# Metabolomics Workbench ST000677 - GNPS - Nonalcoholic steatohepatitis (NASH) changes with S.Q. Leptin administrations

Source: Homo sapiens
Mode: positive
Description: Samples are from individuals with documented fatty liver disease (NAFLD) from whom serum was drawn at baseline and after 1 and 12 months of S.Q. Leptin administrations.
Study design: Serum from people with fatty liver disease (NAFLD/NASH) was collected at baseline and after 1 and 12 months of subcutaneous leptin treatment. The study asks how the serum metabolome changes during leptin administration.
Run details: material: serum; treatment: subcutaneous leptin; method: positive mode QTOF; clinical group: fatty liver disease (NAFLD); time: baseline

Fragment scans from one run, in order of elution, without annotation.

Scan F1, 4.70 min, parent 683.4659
(223.050) 0.015
(272.209) 0.013
(279.114) 0.016
(280.115) 0.016
(335.178) 0.017
(336.180) 0.023
(337.183) 0.016
(454.128) 0.027
(455.128) 0.027
(509.185) 0.030
(510.188) 0.116
(511.192) 0.175
(566.252) 0.064
(567.255) 0.169
(621.312) 0.041
(622.314) 0.216
(623.319) 1.000
(683.468) 0.027

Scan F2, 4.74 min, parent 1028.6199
(391.284) 0.022
(509.188) 0.035
(565.248) 0.068
(621.312) 1.000
(638.339) 0.439
(1028.610) 0.204

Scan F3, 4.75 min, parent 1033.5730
(413.266) 0.379
(643.295) 0.715
(1033.573) 1.000

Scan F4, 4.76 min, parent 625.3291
(223.045) 0.014
(279.112) 0.015
(280.117) 0.015
(281.123) 0.021
(282.118) 0.018
(338.190) 0.014
(455.130) 0.019
(456.134) 0.041
(457.131) 0.016
(509.191) 0.062
(511.195) 0.030
(512.195) 0.108
(513.201) 0.140
(565.249) 0.161
(568.241) 0.026
(568.267) 0.034
(569.268) 0.094
(625.324) 1.000

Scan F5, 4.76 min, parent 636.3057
(509.205) 0.026
(565.247) 0.458
(600.449) 0.086
(619.295) 0.087
(621.315) 1.000

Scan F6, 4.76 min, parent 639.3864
(223.052) 0.057
(271.207) 0.057
(272.210) 0.068
(279.116) 0.074
(280.119) 0.150
(335.178) 0.096
(336.182) 0.109
(453.124) 0.075
(454.128) 0.113
(509.187) 0.184
(510.190) 0.246
(565.250) 0.131
(566.252) 0.352
(621.312) 0.124
(622.315) 1.000
(623.360) 0.038
(623.755) 0.045
(623.953) 0.053

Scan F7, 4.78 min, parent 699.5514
(184.072) 0.331
(265.278) 0.006
(507.497) 0.006
(509.176) 0.007
(509.207) 0.011
(537.497) 0.009
(565.251) 0.011
(621.313) 0.133
(639.312) 0.005
(640.334) 0.012
(681.532) 0.011
(682.364) 0.009
(682.392) 0.007
(697.320) 0.010
(699.544) 1.000

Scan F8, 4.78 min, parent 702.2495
(147.066) 0.025
(207.031) 0.057
(223.064) 0.226
(266.999) 0.179
(281.052) 0.256
(297.083) 0.140
(315.095) 0.048
(341.019) 0.455
(355.071) 0.957
(371.102) 1.000
(429.091) 0.710
(445.121) 0.750
(463.135) 0.034
(519.143) 0.087
(643.293) 0.192
(644.297) 0.480
(651.151) 0.029
(667.176) 0.273

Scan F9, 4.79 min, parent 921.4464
(301.141) 0.176
(643.295) 1.000
(921.448) 0.723

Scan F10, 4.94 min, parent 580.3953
(119.086) 0.086
(177.090) 0.137
(235.209) 0.028
(263.237) 0.026
(277.214) 0.036
(295.234) 0.094
(301.141) 0.972
(302.145) 1.000
(411.287) 0.027
(413.295) 0.044
(429.299) 0.272
(527.477) 0.279
(545.495) 0.751
(562.480) 0.079
(563.372) 0.164
(563.394) 0.033
(563.503) 0.213
(580.401) 0.797

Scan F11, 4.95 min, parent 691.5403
(184.073) 0.146
(301.140) 0.345
(413.267) 1.000
(691.540) 0.620

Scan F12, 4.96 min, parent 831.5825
(184.074) 0.013
(219.173) 0.020
(413.266) 0.739
(441.298) 0.606
(646.291) 0.011
(702.382) 0.007
(771.375) 0.012
(813.557) 0.008
(814.527) 0.011
(831.572) 1.000

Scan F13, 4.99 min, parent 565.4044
(133.095) 0.022
(175.149) 0.016
(191.142) 0.011
(203.138) 0.053
(223.052) 0.026
(279.118) 0.019
(283.209) 0.012
(301.137) 0.024
(335.178) 0.027
(347.239) 0.018
(363.268) 0.043
(413.315) 0.061
(431.344) 0.038
(453.122) 0.037
(509.187) 0.185
(512.476) 0.013
(529.499) 0.025
(565.407) 1.000

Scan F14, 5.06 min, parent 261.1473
(98.975) 1.000
(99.981) 0.406
(140.001) 0.537
(140.966) 0.219
(141.005) 0.132
(141.045) 0.132
(158.995) 0.233
(159.012) 0.093
(159.998) 0.420
(160.042) 0.140
(170.129) 0.145
(201.023) 0.236
(201.063) 0.550
(226.134) 0.111
(244.127) 0.346
(261.143) 0.230

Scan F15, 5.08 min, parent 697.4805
(59.065) 0.043
(86.104) 0.011
(229.152) 0.012
(514.459) 0.298
(580.538) 0.029
(582.533) 0.029
(582.557) 0.010
(615.453) 0.030
(637.308) 0.075
(638.463) 0.396
(697.480) 1.000

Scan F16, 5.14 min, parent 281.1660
(84.080) 0.011
(93.032) 0.010
(94.037) 0.015
(95.039) 0.012
(121.027) 0.032
(122.033) 0.040
(123.034) 0.031
(149.023) 0.554
(150.026) 0.847
(151.028) 1.000
(198.115) 0.013
(205.087) 0.044
(206.091) 0.074
(207.091) 0.199
(281.166) 0.256

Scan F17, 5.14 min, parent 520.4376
(88.111) 0.560
(102.129) 0.082
(130.103) 0.034
(130.159) 0.026
(133.086) 0.052
(184.070) 0.086
(357.260) 0.057
(385.291) 0.029
(386.290) 0.059
(386.301) 0.176
(414.274) 0.061
(433.163) 0.062
(485.438) 0.082
(502.363) 0.084
(503.268) 0.067
(503.310) 0.050
(503.328) 0.050
(520.442) 1.000

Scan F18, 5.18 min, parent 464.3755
(57.075) 0.028
(73.078) 0.032
(74.098) 0.540
(147.072) 0.011
(149.024) 0.046
(149.134) 0.046
(165.040) 0.018
(223.057) 0.014
(302.142) 0.033
(343.007) 0.035
(429.093) 0.039
(447.108) 0.079
(447.130) 0.158
(447.337) 0.020
(447.400) 0.119
(464.382) 1.000

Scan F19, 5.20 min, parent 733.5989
(184.073) 0.213
(675.544) 1.000
(733.595) 0.235

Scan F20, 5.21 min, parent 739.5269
(184.071) 0.214
(185.076) 0.081
(413.271) 0.073
(514.449) 0.129
(514.467) 0.109
(556.479) 0.259
(616.404) 0.413
(622.469) 0.081
(638.462) 0.197
(639.455) 0.075
(680.469) 0.445
(681.543) 0.122
(697.529) 1.000
(698.519) 0.230
(698.542) 0.110
(708.521) 0.116
(719.495) 0.215
(719.517) 0.061

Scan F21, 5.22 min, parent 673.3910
(184.076) 1.000
(615.169) 0.189
(673.393) 0.791

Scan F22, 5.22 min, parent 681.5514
(59.062) 0.009
(335.169) 0.009
(453.132) 0.012
(468.469) 0.012
(474.458) 0.008
(492.481) 0.020
(498.485) 0.109
(509.189) 0.015
(565.228) 0.006
(565.262) 0.009
(621.309) 0.099
(622.478) 0.243
(679.390) 0.005
(681.553) 1.000

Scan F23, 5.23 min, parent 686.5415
(113.129) 0.014
(149.023) 0.235
(167.033) 0.060
(184.073) 0.185
(205.088) 0.051
(261.142) 0.023
(279.158) 0.263
(296.191) 0.026
(390.068) 0.018
(391.286) 1.000
(408.295) 0.012
(408.320) 0.045
(514.458) 0.109
(638.447) 0.265
(669.267) 0.013
(675.546) 0.766
(676.542) 0.033
(686.535) 0.203

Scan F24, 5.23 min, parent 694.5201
(74.095) 0.006
(303.142) 0.009
(304.150) 0.006
(407.252) 0.007
(415.280) 0.028
(448.784) 0.016
(474.465) 0.042
(492.479) 0.087
(579.536) 0.426
(610.398) 0.010
(628.414) 0.010
(654.424) 0.023
(664.984) 0.073
(665.486) 0.007
(677.484) 0.005
(677.522) 0.008
(692.312) 0.007
(694.517) 1.000

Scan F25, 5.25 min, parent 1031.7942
(104.107) 0.018
(638.432) 0.015
(639.438) 0.045
(639.486) 0.060
(694.506) 0.047
(694.526) 0.094
(697.514) 0.086
(697.533) 0.055
(697.561) 0.071
(1031.795) 1.000

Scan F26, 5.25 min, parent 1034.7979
(413.256) 0.060
(413.269) 0.034
(413.291) 0.018
(414.267) 0.073
(514.455) 0.065
(638.451) 0.061
(643.284) 0.121
(643.313) 0.052
(643.334) 0.015
(644.292) 0.178
(697.529) 1.000
(698.526) 0.024
(713.511) 0.024
(1026.116) 0.029
(1034.793) 0.710

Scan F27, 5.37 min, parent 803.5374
(184.073) 0.106
(219.178) 0.022
(350.171) 0.026
(413.269) 0.503
(540.479) 0.020
(568.341) 0.023
(664.479) 0.028
(665.465) 0.012
(702.568) 0.018
(723.547) 0.052
(724.553) 0.015
(744.456) 0.012
(745.570) 0.009
(772.545) 0.015
(785.583) 0.095
(786.515) 0.131
(801.019) 0.010
(803.542) 1.000

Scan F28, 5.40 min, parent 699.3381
(111.042) 0.020
(119.083) 0.177
(120.089) 0.076
(129.050) 0.032
(184.074) 0.121
(421.334) 0.029
(516.471) 0.224
(639.157) 0.308
(639.463) 0.071
(640.442) 0.047
(640.469) 0.234
(654.455) 1.000
(654.492) 0.072

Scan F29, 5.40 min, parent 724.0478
(146.981) 0.025
(500.485) 0.032
(518.496) 0.018
(540.476) 0.808
(541.476) 0.255
(664.469) 1.000
(665.474) 0.424
(721.226) 0.017
(724.047) 0.127

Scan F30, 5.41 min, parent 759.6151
(184.073) 0.230
(701.561) 1.000

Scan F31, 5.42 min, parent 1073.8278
(453.341) 0.010
(540.467) 0.027
(540.483) 0.013
(664.469) 0.132
(723.542) 1.000
(724.560) 0.038
(1073.818) 0.865

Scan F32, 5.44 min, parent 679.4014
(59.062) 0.498
(184.073) 1.000
(185.077) 0.259
(186.079) 0.054
(621.350) 0.276

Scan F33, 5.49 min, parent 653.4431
(59.063) 0.012
(105.066) 0.009
(119.085) 0.121
(301.142) 0.035
(302.142) 0.009
(413.283) 0.005
(413.335) 0.008
(533.344) 0.009
(593.340) 0.012
(635.434) 0.010
(636.335) 0.006
(636.399) 0.005
(636.550) 0.009
(651.388) 0.006
(653.448) 1.000

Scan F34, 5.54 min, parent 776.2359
(184.073) 0.024
(207.032) 0.011
(223.064) 0.041
(266.999) 0.042
(281.053) 0.129
(297.084) 0.052
(341.019) 0.102
(355.071) 0.291
(371.102) 0.333
(389.117) 0.022
(415.033) 0.020
(429.090) 0.186
(445.121) 0.197
(503.109) 0.119
(519.140) 0.038
(717.436) 0.012
(741.197) 0.177
(776.236) 1.000

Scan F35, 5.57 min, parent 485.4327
(59.062) 0.406
(450.407) 0.053
(485.435) 1.000

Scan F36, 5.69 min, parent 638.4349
(88.113) 0.073
(223.050) 0.020
(271.207) 0.020
(279.116) 0.028
(297.127) 0.014
(335.177) 0.036
(397.071) 0.016
(453.126) 0.047
(509.187) 0.180
(565.248) 0.123
(621.306) 1.000
(638.435) 0.366

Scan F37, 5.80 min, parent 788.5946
(184.073) 0.139
(730.541) 1.000
(788.593) 0.614

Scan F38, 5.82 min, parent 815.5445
(184.073) 0.104
(185.075) 0.011
(756.545) 0.101
(757.561) 1.000
(778.539) 0.029
(815.538) 0.046

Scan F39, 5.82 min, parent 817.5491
(179.105) 0.058
(184.073) 0.104
(185.076) 0.020
(219.174) 0.251
(632.325) 0.035
(688.404) 0.049
(730.537) 0.139
(744.465) 0.077
(744.498) 0.026
(758.568) 0.093
(759.572) 0.489
(778.524) 0.022
(779.534) 0.020
(781.562) 0.020
(795.546) 0.018
(800.533) 0.024
(803.532) 0.030
(817.553) 1.000

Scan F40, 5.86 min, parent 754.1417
(184.073) 1.000
(620.470) 0.038
(666.461) 0.045
(666.485) 0.074
(667.503) 0.079
(694.443) 0.091
(703.554) 0.051
(703.594) 0.107
(704.567) 0.122
(704.584) 0.196
(705.594) 0.177
(722.477) 0.041
(725.558) 0.154
(725.594) 0.041
(726.555) 0.199
(726.581) 0.066
(727.550) 0.078
(727.578) 0.184

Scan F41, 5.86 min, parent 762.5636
(184.072) 0.239
(185.079) 0.027
(621.488) 0.065
(703.478) 0.011
(703.580) 0.092
(704.580) 1.000
(762.567) 0.829

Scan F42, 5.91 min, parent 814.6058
(184.072) 0.117
(756.557) 1.000
(814.611) 0.248

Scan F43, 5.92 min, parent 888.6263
(184.072) 0.091
(270.226) 0.013
(341.307) 0.060
(342.309) 0.042
(566.308) 0.013
(627.527) 0.087
(627.550) 0.059
(628.539) 1.000
(703.593) 0.015
(757.540) 0.011
(757.569) 0.011
(830.575) 0.988

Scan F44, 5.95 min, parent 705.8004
(86.097) 0.020
(124.999) 0.047
(184.073) 1.000
(185.076) 0.566
(186.077) 0.294
(687.573) 0.116
(703.331) 0.063

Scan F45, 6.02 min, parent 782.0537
(86.098) 0.017
(125.000) 0.045
(184.073) 1.000
(185.076) 0.047
(502.332) 0.022
(520.341) 0.040
(599.504) 0.013
(780.072) 0.137
(782.045) 0.012

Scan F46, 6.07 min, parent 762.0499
(184.072) 0.063
(478.332) 0.014
(500.315) 0.018
(502.332) 0.070
(504.340) 0.018
(573.482) 0.012
(599.507) 0.020
(621.491) 0.014
(621.931) 0.016
(678.450) 0.011
(682.451) 0.013
(703.467) 0.019
(703.569) 0.070
(703.594) 0.033
(704.592) 0.013
(708.464) 0.015
(725.570) 0.038
(762.051) 1.000

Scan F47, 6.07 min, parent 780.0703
(184.074) 1.000
(596.475) 0.137
(597.476) 0.039
(720.465) 0.144
(778.073) 0.055

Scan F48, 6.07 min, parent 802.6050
(146.983) 0.025
(184.073) 0.134
(219.175) 0.064
(220.180) 0.029
(597.488) 0.037
(619.471) 0.439
(743.464) 0.511
(744.557) 1.000
(799.979) 0.028

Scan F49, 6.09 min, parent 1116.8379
(568.523) 0.070
(595.475) 0.024
(666.479) 0.116
(692.495) 0.032
(693.516) 0.045
(725.564) 0.465
(726.567) 0.240
(751.565) 0.285
(752.582) 0.254
(753.588) 0.047
(778.551) 0.068
(779.519) 0.027
(779.560) 0.020
(782.584) 0.075
(804.563) 0.135
(805.567) 0.052
(1098.751) 0.032
(1116.840) 1.000

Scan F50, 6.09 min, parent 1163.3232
(621.488) 0.041
(692.539) 0.043
(707.469) 0.109
(725.557) 0.044
(745.494) 0.034
(751.553) 0.112
(751.582) 0.043
(752.578) 0.174
(753.609) 0.034
(756.575) 0.051
(766.538) 0.433
(778.537) 0.450
(779.537) 0.091
(802.529) 0.046
(804.552) 0.604
(805.583) 0.105
(828.536) 0.035
(1163.329) 1.000

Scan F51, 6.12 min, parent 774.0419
(184.073) 1.000
(185.079) 0.116
(186.071) 0.155
(504.361) 0.255
(708.443) 0.076
(715.555) 0.304
(764.498) 0.315

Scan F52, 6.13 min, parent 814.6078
(184.072) 0.131
(756.558) 1.000
(814.599) 0.449

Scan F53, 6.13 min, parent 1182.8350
(745.478) 0.032
(746.504) 0.038
(751.579) 0.069
(752.568) 0.035
(753.582) 0.029
(754.545) 0.030
(778.536) 0.115
(778.575) 0.043
(779.524) 0.038
(804.556) 0.318
(805.544) 0.120
(805.581) 0.060
(806.572) 0.030
(828.542) 0.074
(828.590) 0.036
(829.560) 0.030
(855.557) 0.031
(1182.834) 1.000

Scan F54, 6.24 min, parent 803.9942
(124.999) 0.031
(146.985) 0.021
(184.072) 1.000
(185.077) 0.120
(186.078) 0.021
(548.323) 0.018
(599.484) 0.024
(621.482) 0.356
(621.517) 0.044
(745.462) 0.179
(745.492) 0.308
(745.566) 0.021
(782.573) 0.874
(783.573) 0.935
(784.580) 0.384

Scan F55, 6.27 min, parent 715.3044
(184.073) 1.000
(573.477) 0.259
(574.485) 0.827
(574.506) 0.276
(574.529) 0.130

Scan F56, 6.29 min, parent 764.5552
(184.073) 0.068
(579.536) 0.307
(623.506) 1.000

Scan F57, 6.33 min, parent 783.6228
(86.098) 0.029
(125.000) 0.074
(184.073) 1.000
(185.075) 0.425
(496.338) 0.029
(497.344) 0.034
(781.079) 0.151

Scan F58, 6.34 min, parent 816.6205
(184.074) 0.130
(758.572) 1.000
(816.615) 0.271

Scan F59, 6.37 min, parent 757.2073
(124.999) 0.028
(184.073) 1.000
(185.075) 0.092
(502.332) 0.017
(732.568) 0.024
(755.156) 0.027

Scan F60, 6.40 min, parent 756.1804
(124.998) 0.029
(184.072) 1.000
(185.076) 0.044

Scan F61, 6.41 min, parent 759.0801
(86.097) 0.047
(124.999) 0.110
(166.062) 0.022
(184.073) 1.000
(184.961) 0.018
(185.074) 0.053
(478.330) 0.013
(496.340) 0.036
(502.330) 0.016
(575.504) 0.015
(756.155) 0.058
(757.156) 0.015

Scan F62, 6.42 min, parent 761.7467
(125.000) 0.030
(184.073) 1.000
(185.076) 0.509
(186.078) 0.394
(187.081) 0.055
(759.155) 0.080

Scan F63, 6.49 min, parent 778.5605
(184.071) 0.157
(579.534) 1.000
(637.518) 0.156
(637.564) 0.017
(758.573) 0.017

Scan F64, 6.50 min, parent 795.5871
(184.073) 0.087
(579.536) 1.000
(601.522) 0.014
(623.506) 0.030
(654.554) 0.031
(747.498) 0.054
(758.576) 0.016
(759.590) 0.012
(778.558) 0.195
(780.547) 0.014
(781.539) 0.018
(782.558) 0.024
(784.587) 0.486
(785.589) 0.049
(786.585) 0.019
(788.607) 0.011
(795.580) 0.516

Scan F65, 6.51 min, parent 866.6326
(184.073) 0.101
(806.562) 0.010
(808.587) 1.000
(866.639) 0.240

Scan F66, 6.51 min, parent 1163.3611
(184.071) 0.156
(758.575) 0.929
(759.568) 0.189
(760.548) 0.043
(780.560) 0.043
(780.591) 0.102
(781.548) 0.087
(782.544) 0.141
(783.588) 0.087
(784.575) 1.000
(784.614) 0.184
(785.593) 0.155
(786.617) 0.044
(807.543) 0.133
(808.584) 0.066
(808.620) 0.085
(809.624) 0.044
(1163.355) 0.278

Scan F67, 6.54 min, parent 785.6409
(86.097) 0.038
(125.000) 0.091
(184.073) 1.000
(184.856) 0.028
(184.961) 0.060
(185.075) 0.393
(522.356) 0.023
(523.360) 0.033
(602.524) 0.031
(783.088) 0.223

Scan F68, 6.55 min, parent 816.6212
(184.073) 0.419
(675.536) 0.041
(758.572) 1.000

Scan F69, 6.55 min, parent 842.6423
(184.073) 0.106
(784.587) 1.000
(842.638) 0.237

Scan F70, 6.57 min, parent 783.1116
(86.098) 0.014
(125.000) 0.031
(184.073) 1.000
(185.077) 0.050
(758.578) 0.050
(759.575) 0.038
(780.551) 0.054
(781.562) 0.047

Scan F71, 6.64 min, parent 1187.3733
(184.073) 0.072
(623.487) 0.034
(747.512) 0.035
(754.574) 0.027
(758.577) 0.049
(759.547) 0.028
(780.561) 0.074
(784.579) 0.627
(785.579) 0.080
(806.565) 1.000
(807.562) 0.080
(807.597) 0.049
(808.570) 0.053
(808.605) 0.039
(809.591) 0.066
(830.574) 0.048
(831.563) 0.061
(832.549) 0.033

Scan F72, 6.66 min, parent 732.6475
(86.098) 0.014
(125.000) 0.038
(184.073) 1.000
(185.077) 0.292
(714.600) 0.092
(730.276) 0.054

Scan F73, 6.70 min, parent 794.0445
(125.000) 0.037
(184.073) 1.000
(185.077) 0.139
(735.576) 0.117
(784.583) 0.045
(785.590) 0.083
(786.596) 0.029

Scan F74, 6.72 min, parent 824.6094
(184.073) 0.126
(185.075) 0.016
(186.076) 0.007
(765.467) 0.006
(766.574) 0.350
(824.611) 1.000
